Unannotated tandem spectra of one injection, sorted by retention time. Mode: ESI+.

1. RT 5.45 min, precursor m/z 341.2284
173.093 4
174.100 3
283.167 38
284.172 6
296.174 5
309.182 100
310.186 20
323.199 74
324.203 20
325.205 4

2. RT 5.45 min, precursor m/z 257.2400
107.088 78
119.085 67
121.102 62
131.085 67
145.098 50
173.128 100
175.150 58
187.148 70
201.166 84
255.210 71

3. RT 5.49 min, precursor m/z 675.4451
323.198 19
326.155 14
339.196 9
340.198 16
341.207 33
356.193 11
357.186 100
358.189 17
359.181 10
359.219 50

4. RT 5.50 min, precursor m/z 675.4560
283.168 14
309.181 8
323.197 13
325.152 8
340.198 10
341.208 52
357.186 100
358.195 18
359.181 11
359.218 24

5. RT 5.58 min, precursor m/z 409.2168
217.165 10
252.048 10
281.158 11
283.166 31
309.188 31
323.195 26
329.123 10
341.209 100
342.209 29
363.191 16

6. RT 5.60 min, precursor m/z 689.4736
283.165 11
309.181 41
310.187 15
323.196 40
325.208 15
341.207 12
342.213 12
357.181 12
371.219 100
372.221 28

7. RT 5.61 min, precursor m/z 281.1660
110.038 81
138.071 100
147.123 88
156.097 78
167.035 78
185.130 81
199.146 81
220.181 81
257.227 87
265.202 76

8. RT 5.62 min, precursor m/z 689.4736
281.150 32
296.175 31
309.184 85
323.198 37
325.211 17
341.207 14
371.220 100
372.219 40
373.271 13
385.244 15

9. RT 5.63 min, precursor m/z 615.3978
278.804 6
281.151 100
282.152 22
283.156 10
297.133 11
315.191 8
341.209 5
359.214 9
394.857 6
397.860 6

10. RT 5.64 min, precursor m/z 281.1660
109.104 83
137.131 57
159.117 62
205.095 76
220.950 69
223.150 90
233.070 80
236.935 60
270.042 62
279.123 100

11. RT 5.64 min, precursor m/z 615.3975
281.149 100
281.214 9
282.157 15
296.162 8
297.135 8
309.071 7
357.201 9
359.213 10
361.202 8
477.257 9

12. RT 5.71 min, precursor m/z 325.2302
111.040 10
169.098 10
191.089 11
229.882 13
259.947 12
265.264 12
267.208 12
286.929 12
306.251 11
323.198 100

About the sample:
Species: Cyanobacteria
Mass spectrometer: maXis
Preparation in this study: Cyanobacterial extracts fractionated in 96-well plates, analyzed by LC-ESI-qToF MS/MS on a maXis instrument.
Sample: method: LC-ESI-qToF MS/MS, maXis
Data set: Cyanobacteria
